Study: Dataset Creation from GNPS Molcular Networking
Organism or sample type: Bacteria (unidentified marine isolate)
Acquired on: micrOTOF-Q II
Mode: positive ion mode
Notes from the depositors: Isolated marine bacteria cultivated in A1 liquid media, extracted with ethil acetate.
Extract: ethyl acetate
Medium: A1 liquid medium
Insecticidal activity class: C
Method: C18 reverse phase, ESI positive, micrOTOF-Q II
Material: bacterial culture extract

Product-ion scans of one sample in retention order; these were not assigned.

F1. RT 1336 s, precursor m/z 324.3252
masses = [271.083,305.073,261.046,272.097,324.322,105.056,91.055,275.067,107.075,120.074,304.064,273.095,281.074,113.058,116.052,93.039,313.186,261.218,322.262,95.074,149.024,249.061,279.042,276.043,302.047,150.034,307.180,123.016,280.052,320.024,248.079,278.249,290.051,268.051,289.127,311.115];
heights = [1000,916,641,373,365,258,197,193,174,170,157,147,124,119,115,113,111,107,105,103,103,103,103,101,101,96,96,92,92,92,90,90,90,88,88,78];

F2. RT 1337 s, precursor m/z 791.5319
masses = [791.524,477.239,478.241,605.551,535.287,391.195,332.172,537.271,726.260,775.430,479.255,318.310,523.458,409.213,485.282,593.341,536.280,541.374,264.154,422.311,449.236,328.156,390.202,415.255,499.228,130.043,572.320,646.416,497.259,396.322,441.395,450.286,483.113,483.289,306.134,382.188];
heights = [1000,542,155,130,96,90,57,41,38,37,35,33,33,32,32,31,31,31,30,30,30,30,30,30,30,28,28,28,28,27,27,27,27,27,27,27];

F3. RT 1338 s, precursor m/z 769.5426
masses = [769.543,672.519,767.480,752.542,513.303,751.535,673.537,753.542,741.568,385.368,292.191,376.260,766.456,384.322,425.206,318.118,361.234,372.261,422.215,446.308,443.183,598.446,624.464,485.303,514.289,475.072,724.487,397.153,438.208,294.217,325.185,394.297,603.204,579.727,111.038,687.446];
heights = [1000,211,135,128,103,88,82,81,78,65,58,57,57,55,55,48,47,47,44,44,43,43,43,41,41,40,39,39,39,38,38,38,38,37,36,36];

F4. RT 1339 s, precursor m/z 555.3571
masses = [555.352,553.343,540.332,98.093,378.280,281.100,421.273,552.388,367.158,270.031,321.179,536.245,274.189,295.229,376.258,315.130,154.065,427.232,521.477,522.265,321.051,92.051,273.096,320.113,541.340,453.264,97.058,109.112,314.185,346.177,423.317,110.097,389.272,402.215,435.301,294.102];
heights = [1000,202,164,96,96,88,83,83,76,71,67,64,63,61,61,59,58,58,58,57,55,54,54,54,53,52,49,49,49,49,49,48,48,48,48,47];

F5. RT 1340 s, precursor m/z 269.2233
masses = [95.081,96.087,140.052,156.143,115.056,156.978,92.054,111.085,137.124,267.179,133.091,140.144];
heights = [1000,364,349,341,326,303,295,280,265,227,136,114];

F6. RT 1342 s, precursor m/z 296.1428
masses = [296.140,91.051,294.112,261.210,95.083,268.125,278.188,281.138,140.071,279.200,291.310,123.115,229.280,280.098,181.070,152.092];
heights = [1000,44,30,25,16,15,15,15,14,13,13,12,12,12,11,5];

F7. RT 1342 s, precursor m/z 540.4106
masses = [538.330,523.374,105.071,376.253,119.083,524.372,133.083,455.308,120.041,429.245,157.130,299.196,331.124,407.230,128.063,495.355,97.059,107.061,269.109,330.288,507.289,428.177,538.184,110.103,475.346,506.274,260.095,367.226,505.336,339.106,365.177,99.082,300.103,361.252,385.187,184.976];
heights = [1000,208,118,99,93,93,78,71,70,68,63,62,61,58,54,52,51,51,50,50,50,49,49,48,48,48,47,47,46,45,45,44,44,44,43,42];

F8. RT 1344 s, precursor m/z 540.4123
masses = [538.322,523.383,329.113,367.307,117.091,525.357,97.062,347.186,107.092,315.094,357.125,368.278,524.381,302.092,313.228,385.193,504.327,99.067,505.314,339.408,136.058,469.329,386.177,537.505,137.050,322.117,394.266,265.187,458.265,478.177,360.162,405.215,269.206,499.258,537.366,351.217];
heights = [1000,316,150,119,87,80,77,75,71,67,67,67,61,53,52,52,52,51,48,47,46,45,44,44,43,43,43,42,41,41,40,40,39,39,39,38];

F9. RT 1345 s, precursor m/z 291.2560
masses = [105.067,257.069,274.171,271.175,249.183,267.150,291.256,206.049,276.149,90.969,279.009];
heights = [1000,352,343,305,286,286,286,181,162,95,95];

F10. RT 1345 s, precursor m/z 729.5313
masses = [376.257,633.457,377.263,634.459,538.454,589.502,727.472,462.287,454.242,537.474,309.211,459.194,713.405,313.235,395.250,535.151,367.287,396.314,693.428,692.447,727.321,374.341,715.492,645.306,291.214,590.485,643.409,710.461,635.515,306.093,335.121,384.792,399.186,520.109,109.093,373.203];
heights = [1000,610,155,153,141,123,121,112,91,89,87,87,85,80,77,77,76,76,76,74,74,73,73,72,69,68,68,65,64,62,62,60,59,59,58,58];

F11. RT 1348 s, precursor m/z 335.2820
masses = [319.217,273.215,113.090,333.334,110.079,285.128,299.211,333.245,320.100,278.104,283.303,115.049,254.193,283.229,333.136,121.092,317.150,275.173,315.951,117.065,320.947,319.964,277.207,300.836,255.225,318.268,303.215,317.744];
heights = [1000,725,688,562,525,525,475,475,450,425,425,413,400,387,387,350,337,325,325,312,312,288,213,200,162,162,137,100];

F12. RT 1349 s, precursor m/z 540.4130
masses = [523.371,538.301,524.374,309.225,331.250,538.439,115.076,157.116,367.281,117.085,105.073,537.304,293.204,366.200,508.322,387.221,313.248,315.119,389.271,131.082,506.307,99.083,123.073,330.119,392.115,316.123,384.264,116.080,311.211,323.250,442.209,492.108,339.266,526.526,108.093,126.086];
heights = [1000,1000,723,602,590,530,498,430,422,406,390,345,317,301,289,285,281,265,257,249,249,241,237,233,233,221,221,213,213,213,205,205,197,197,193,193];
